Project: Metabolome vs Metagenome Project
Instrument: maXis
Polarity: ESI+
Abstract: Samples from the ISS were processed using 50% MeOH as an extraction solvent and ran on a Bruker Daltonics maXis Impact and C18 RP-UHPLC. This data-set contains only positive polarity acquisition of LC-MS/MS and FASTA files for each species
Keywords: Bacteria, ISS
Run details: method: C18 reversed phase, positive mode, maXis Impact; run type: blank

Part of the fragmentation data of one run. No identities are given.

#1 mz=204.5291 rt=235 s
91.0518:168;92.0444:235;93.0658:170;100.9131:138;106.0627:170;107.0574:162;108.0387:999;116.9661:179;122.9864:272;128.9476:166;131.0566:214;131.9857:134;132.0481:132;134.0400:130;134.0676:127;135.0638:158;139.0269:140;143.0355:203;144.0753:145;147.0817:190;157.0677:132;159.0195:147;160.0943:158;161.0376:151;161.9917:231;164.9779:127;166.9935:162;170.0412:173;172.0795:369;180.0008:354;180.9238:160;185.9910:142;189.9950:142;193.9446:175;194.0162:444;197.0052:147

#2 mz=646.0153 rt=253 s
84.0818:170;88.0430:124;104.0480:122;136.0731:107;139.0889:110;154.0877:113;157.1330:115;162.0780:112;187.1189:113;191.0717:120;201.0839:105;214.1177:113;275.1225:127;293.9316:127;310.9041:107;315.2094:105;355.1647:131;357.1907:112;384.1655:136;386.7179:127;399.3607:124;410.8357:110;430.7013:129;439.9631:115;443.1839:110;447.2148:113;456.8033:113;465.4575:127;467.1488:110;482.7973:127;502.2614:120;504.9827:112;514.9623:107;594.7184:112;629.3157:134;644.0110:999

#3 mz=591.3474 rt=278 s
105.0699:33;117.0685:63;129.1022:70;130.0471:22;173.9920:24;181.0986:48;191.0869:84;200.1387:33;202.1001:35;213.0835:23;214.1925:24;218.1093:34;233.1313:161;234.1359:31;258.1125:32;277.7900:24;278.1893:999;279.1929:162;280.1946:25;293.1824:34;295.2591:23;313.2115:39;363.8871:25;368.9176:25;384.9336:26;396.8509:22;416.5004:28;421.8158:24;429.8562:35;437.4941:23;441.8250:28;470.7350:23;475.0927:23;477.7873:26;517.7904:26;566.7320:22

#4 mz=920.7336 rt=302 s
86.0974:278;91.0549:301;102.0562:341;105.0665:321;106.0612:301;109.8493:301;120.0788:535;128.1115:278;129.1024:999;136.0724:452;173.0923:491;187.1436:385;191.1024:281;199.1079:285;199.1801:440;227.1041:313;240.1374:472;273.1643:321;281.1433:321;301.1404:448;316.1669:293;386.7049:290;472.9980:281;475.2142:278;503.2139:285;507.2820:313;536.8119:309;549.2453:278;577.2776:281;647.9185:293;688.8130:290;713.3089:309;834.5755:297;837.4322:325;864.7589:301;871.3539:309

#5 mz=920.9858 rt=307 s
86.0942:981;101.0712:775;102.0552:442;129.0999:605;136.0756:951;141.1094:515;149.0779:454;159.0923:520;169.0985:781;224.1225:466;230.1595:448;233.1337:454;243.1317:999;259.1120:424;301.1382:472;315.1723:520;343.1671:472;392.6991:436;453.6916:424;514.4306:424;524.9580:442;555.2531:599;563.4526:436;576.0793:557;613.3154:442;614.3013:442;644.0258:515;660.9987:527;666.9818:515;671.3735:478;698.1681:436;712.8789:484;720.9215:424;723.0849:442;758.7362:533;778.3665:490

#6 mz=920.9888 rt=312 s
84.0794:701;86.0935:658;102.0542:782;115.0893:459;126.0609:559;129.1017:999;136.0743:546;138.0556:465;159.0793:509;186.0817:608;187.1069:658;204.1088:453;215.1348:453;244.0914:478;278.1779:459;297.1751:571;299.1621:484;312.1219:484;329.1761:447;363.1708:478;399.1028:602;467.2437:769;469.2065:677;580.4772:502;605.2540:447;645.0070:453;714.3604:565;726.4783:447;752.4573:559;761.6478:596;777.3961:515;831.4025:478;841.7714:496;853.7858:459;869.1617:472;892.4052:484

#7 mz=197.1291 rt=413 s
58.0105:76;80.0498:107;88.9520:96;97.9883:74;104.9443:65;109.0881:85;120.0412:68;121.0979:60;122.0051:84;128.9861:88;129.0200:73;131.0330:80;135.0109:61;135.0271:70;137.0234:103;137.0722:64;138.9514:119;139.0905:79;145.0999:61;154.0746:120;156.9625:268;158.9325:60;158.9596:106;159.1155:64;168.0751:77;169.0197:89;172.8874:68;174.9401:73;174.9724:999;175.0242:66;179.0447:68;188.9702:87;189.0716:62;192.9870:68;193.9876:68;197.1309:66

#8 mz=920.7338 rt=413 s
86.0991:173;88.0375:179;102.0545:204;120.0776:297;132.0681:176;157.1382:223;185.0555:209;191.1043:545;224.1285:173;224.8851:190;229.1293:204;229.1563:173;246.0877:212;262.1719:190;293.2031:184;297.1548:226;301.1388:999;311.2089:184;330.7136:198;391.1840:176;396.9257:206;397.2296:182;453.5182:171;490.2257:212;544.8007:190;616.9157:173;644.0096:193;660.7390:171;716.3547:173;786.0450:176;789.9872:228;802.8657:173;816.4411:209;823.4032:171;852.4451:187;904.4394:182

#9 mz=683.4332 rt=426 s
84.0819:30;105.0686:29;129.1081:28;136.0733:44;147.1160:29;158.0916:28;171.1060:33;181.1229:31;185.1286:24;206.1733:26;227.1237:25;227.1956:26;238.1231:33;299.0324:25;309.1476:30;328.2348:26;331.1767:24;336.0021:30;336.1296:24;345.2291:37;411.2153:26;437.8192:29;453.5058:28;459.8313:30;470.8090:26;472.7478:32;479.1665:27;486.8778:24;488.8091:26;491.9309:26;546.9889:34;597.3270:32;612.6327:25;673.8746:25;681.4025:34;683.4329:999

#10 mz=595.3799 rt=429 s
90.9809:14;107.0915:24;127.0374:26;140.0841:15;171.0608:22;183.0946:15;191.1380:16;200.1015:26;211.1379:18;228.1313:15;254.9922:18;301.1389:28;302.1463:21;304.8805:18;312.2345:17;317.2000:23;318.8591:19;325.1801:14;329.2114:25;331.1750:28;339.2153:20;339.2221:15;359.2041:14;380.9582:15;393.2155:15;400.3511:20;411.3481:17;448.0482:15;468.9515:20;481.1831:15;500.7929:19;509.2660:27;511.2570:19;547.5464:15;558.7628:15;595.3789:999

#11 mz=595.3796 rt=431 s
109.0985:33;114.0922:33;134.0219:34;170.0474:31;209.1181:33;232.0970:38;241.9700:38;244.8949:35;269.1056:35;287.9205:35;288.8218:42;292.2170:39;293.2081:65;301.1385:79;304.1314:31;307.1759:32;314.2173:37;315.1923:32;315.2304:40;319.2251:61;321.2424:70;323.2517:36;326.0343:32;343.2080:35;343.7533:35;347.1785:50;349.1741:35;357.2304:120;399.1112:34;415.2038:37;429.2511:33;480.2550:34;509.2724:48;531.1113:33;553.8258:40;595.3791:999

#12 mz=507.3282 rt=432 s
102.0544:39;118.0696:42;127.0354:70;136.0586:48;139.0509:38;144.0555:40;157.0437:45;162.2100:41;211.0893:49;226.1123:45;228.1616:40;230.1056:41;236.1121:41;259.1055:57;261.1175:40;265.2164:41;283.1105:40;285.0606:44;293.9188:40;297.0421:49;300.2267:39;301.1433:69;312.8886:38;345.2368:40;345.8798:39;357.2255:73;358.1654:40;360.8567:41;397.2986:43;399.8545:49;435.2402:47;456.8227:38;460.4030:40;482.2440:50;501.6703:45;507.3288:999
